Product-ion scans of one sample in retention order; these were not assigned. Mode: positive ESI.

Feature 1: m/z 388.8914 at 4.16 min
149.0255 100
272.8850 64
290.8972 50
299.9087 51
318.9059 79
328.8894 50
336.9133 82
346.8965 85
350.8607 63
359.8653 51
364.9091 71

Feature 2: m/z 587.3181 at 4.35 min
123.1158 16
159.0662 15
202.1077 15
216.1230 100
217.1245 17
242.1375 8
326.1955 12
373.1951 30
492.8110 5
558.0197 13
559.0224 5
587.3130 38

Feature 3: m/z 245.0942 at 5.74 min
91.0549 44
98.9749 46
105.0699 15
107.0856 100
108.0889 11
110.9749 28
114.0341 16
116.9872 12
119.0851 35
123.0389 51
124.9905 10
128.9850 43
132.0452 38
133.0650 15
135.0805 97
140.9847 20
143.0014 15
146.9948 14
155.0012 21
158.9980 9
173.0131 11
227.0619 9

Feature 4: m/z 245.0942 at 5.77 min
84.9604 8
91.0547 15
98.9751 22
105.0690 12
107.0853 100
110.9754 18
114.0343 10
116.9853 14
119.0571 10
119.0853 20
123.0393 32
128.9856 25
132.0455 20
133.0636 18
135.0807 67
136.0845 7
140.9868 12
143.0013 9
146.9957 12
161.0120 9
181.0697 12
227.0595 8

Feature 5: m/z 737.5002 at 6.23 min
737.5009 100

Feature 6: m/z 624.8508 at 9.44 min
393.9720 2
475.9932 2
477.9893 3
540.0057 11
558.0155 4
622.0286 100
623.0312 16

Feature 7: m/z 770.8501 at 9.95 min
158.9650 15
226.9506 100
294.9355 8
362.9253 23
369.3575 6
370.3526 4
430.9128 10
755.7103 5
756.7041 5
767.7786 5
768.5350 3

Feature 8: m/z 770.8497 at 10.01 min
90.9761 5
158.9657 16
216.9215 3
226.9519 100
227.9516 3
294.9389 6
362.9262 21
369.3504 8
430.9147 10
755.6990 4
767.5384 3
767.7446 4
767.7841 4
768.0263 5
768.2906 5

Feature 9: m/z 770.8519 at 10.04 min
90.9764 5
158.9642 16
226.9512 100
228.9561 4
265.9635 5
294.9390 10
362.9258 36
369.3567 10
430.9191 8
767.5369 5
767.7885 9
768.0392 5
768.2927 5
768.5222 7

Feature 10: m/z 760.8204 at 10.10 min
158.9633 19
216.9228 29
218.9188 13
226.9511 100
265.9644 8
284.9132 6
294.9434 6
352.8976 19
354.8852 6
362.9246 13
420.8851 25
759.3202 6

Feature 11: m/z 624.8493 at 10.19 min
90.9766 2
158.9645 3
216.9227 6
218.9213 2
226.9510 7
393.9727 3
413.9770 2
475.9916 3
477.9863 4
540.0056 10
558.0167 4
622.0288 100
623.0323 17

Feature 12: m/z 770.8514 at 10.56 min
90.9759 8
158.9652 19
216.9208 5
226.9509 100
227.9552 2
265.9607 3
294.9386 7
362.9272 29
430.9148 14
756.7115 2
767.5423 3
767.7332 2
767.7706 3
768.0339 5
768.2781 3
768.5333 3

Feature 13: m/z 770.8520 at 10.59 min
90.9766 5
158.9645 14
216.9232 3
226.9520 100
227.9536 5
265.9644 4
294.9395 8
362.9257 27
363.9296 2
369.3519 3
430.9151 16
498.8972 2
767.7833 5
767.9132 2
768.0356 4
768.2888 6
768.5212 3

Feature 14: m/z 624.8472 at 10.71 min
90.9764 2
158.9640 6
216.9231 9
218.9183 2
226.9515 17
393.9720 2
455.9896 2
475.9969 3
477.9868 4
540.0058 9
558.0151 5
622.0289 100
623.0323 16

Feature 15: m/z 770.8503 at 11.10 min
90.9772 4
158.9636 17
216.9221 3
226.9119 3
226.9512 100
227.9555 4
265.9628 5
294.9392 8
362.9273 29
363.9330 3
430.9138 13
498.9084 3
767.5342 3
768.0298 3
768.3037 3
768.5327 2

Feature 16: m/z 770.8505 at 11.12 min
90.9756 4
129.9866 3
158.9641 18
216.9234 2
226.9517 100
227.9532 3
265.9658 4
294.9385 6
362.9275 21
369.3513 2
430.9143 11
767.5307 3
767.7819 3
768.0419 2
768.5129 2

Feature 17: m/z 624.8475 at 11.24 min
90.9770 3
158.9651 8
216.9224 9
218.9181 3
226.9523 19
475.9919 2
477.9915 3
540.0082 8
558.0164 4
622.0292 100
623.0314 17

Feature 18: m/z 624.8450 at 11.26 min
90.9766 4
158.9646 9
216.9236 11
218.9203 3
226.9510 20
393.9700 3
413.9770 2
455.9842 3
475.9906 3
477.9883 4
540.0035 8
558.0149 3
622.0286 100
623.0324 16

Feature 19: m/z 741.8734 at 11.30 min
90.9773 12
129.9879 28
158.9649 32
197.9752 13
216.9214 8
226.9515 100
227.9519 8
265.9631 88
268.9647 5
362.9283 9
401.9335 16
420.8237 7
739.2558 11

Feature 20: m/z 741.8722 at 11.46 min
90.9784 7
129.9870 27
132.9880 5
158.9635 15
197.9774 8
216.9233 7
226.9519 100
227.9588 6
265.9614 82
294.9381 6
333.9531 4
362.9269 11
401.9384 13
430.9097 6
469.9254 6
537.9132 4
738.5036 5
738.7521 8
739.0059 5
739.2601 6

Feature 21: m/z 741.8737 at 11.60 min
90.9752 6
129.9879 13
158.9626 33
197.9758 4
200.9558 4
226.9512 100
227.9514 5
265.9237 3
265.9642 75
266.9695 4
270.9792 4
294.9410 4
362.9234 12
401.9381 14
430.9134 5
469.9244 5
738.8579 4
739.0200 5

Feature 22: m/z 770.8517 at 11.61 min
90.9764 7
158.9640 18
226.9512 100
227.9531 6
265.9611 5
294.9380 8
362.9271 22
430.9127 13
498.9011 3
767.7770 3
768.0278 2

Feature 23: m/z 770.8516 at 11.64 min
90.9778 5
158.9646 15
226.9512 100
227.9553 4
265.9601 2
294.9383 6
362.9270 22
369.3548 2
430.9140 14
767.5335 2
767.7780 2
768.0389 3

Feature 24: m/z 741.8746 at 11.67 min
90.9768 10
129.9870 15
158.9631 31
197.9743 14
200.9587 4
216.9195 5
226.9512 83
227.9538 6
243.9398 4
265.9629 100
266.9665 7
268.9579 4
336.9202 4
362.9238 12
379.9244 4
401.9332 13
430.9135 6
469.9279 7
724.2688 4
729.4821 4
738.7698 7
739.0129 7

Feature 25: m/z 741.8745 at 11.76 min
90.9775 8
129.9869 20
158.9637 27
197.9747 8
216.9230 4
226.9519 90
265.9624 100
266.9659 8
268.9601 6
294.9436 5
333.9478 6
362.9295 15
401.9358 17
469.9256 5
738.7783 4
739.2624 5

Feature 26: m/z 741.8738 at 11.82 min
90.9758 12
129.9897 18
158.9639 29
197.9751 15
216.9212 4
226.9511 100
265.9627 99
266.9656 8
268.9634 4
294.9416 7
362.9247 19
401.9381 10
430.9138 8
469.9298 7
739.2640 4

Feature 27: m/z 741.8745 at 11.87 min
129.9873 20
158.9631 41
197.9754 15
216.9207 4
226.9514 98
265.9630 100
266.9622 6
336.9261 4
362.9283 10
401.9370 13
430.9177 6
469.9254 8

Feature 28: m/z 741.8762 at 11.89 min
90.9729 7
129.9867 16
132.9883 5
158.9658 26
197.9761 14
200.9506 4
216.9259 4
226.9517 80
227.9534 5
265.9619 100
266.9636 5
268.9627 7
294.9398 4
333.9489 6
362.9262 21
401.9418 16
430.9145 6
469.9164 7
738.5223 6
738.7644 10
739.0031 8
739.2607 6

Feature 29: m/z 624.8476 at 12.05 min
90.9773 2
158.9640 6
216.9220 8
218.9204 3
226.9511 14
352.9001 2
477.9841 3
540.0065 10
558.0095 3
622.0282 100
623.0305 16

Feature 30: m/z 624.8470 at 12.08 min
90.9763 2
158.9644 11
216.9231 7
218.9184 3
226.9520 13
393.9690 2
415.9724 2
475.9960 3
477.9906 4
540.0065 9
558.0175 3
622.0279 100
623.0300 16

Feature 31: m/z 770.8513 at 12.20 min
90.9773 3
158.9640 17
226.9518 100
227.9552 5
294.9388 7
362.9282 23
430.9144 14
498.8943 2

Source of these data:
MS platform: impact
Study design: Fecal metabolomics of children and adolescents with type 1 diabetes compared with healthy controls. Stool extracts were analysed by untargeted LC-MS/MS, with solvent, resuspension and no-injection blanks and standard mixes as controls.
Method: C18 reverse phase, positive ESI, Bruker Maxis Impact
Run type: blank
Dataset: SEED Grants - - Fecal
Accession: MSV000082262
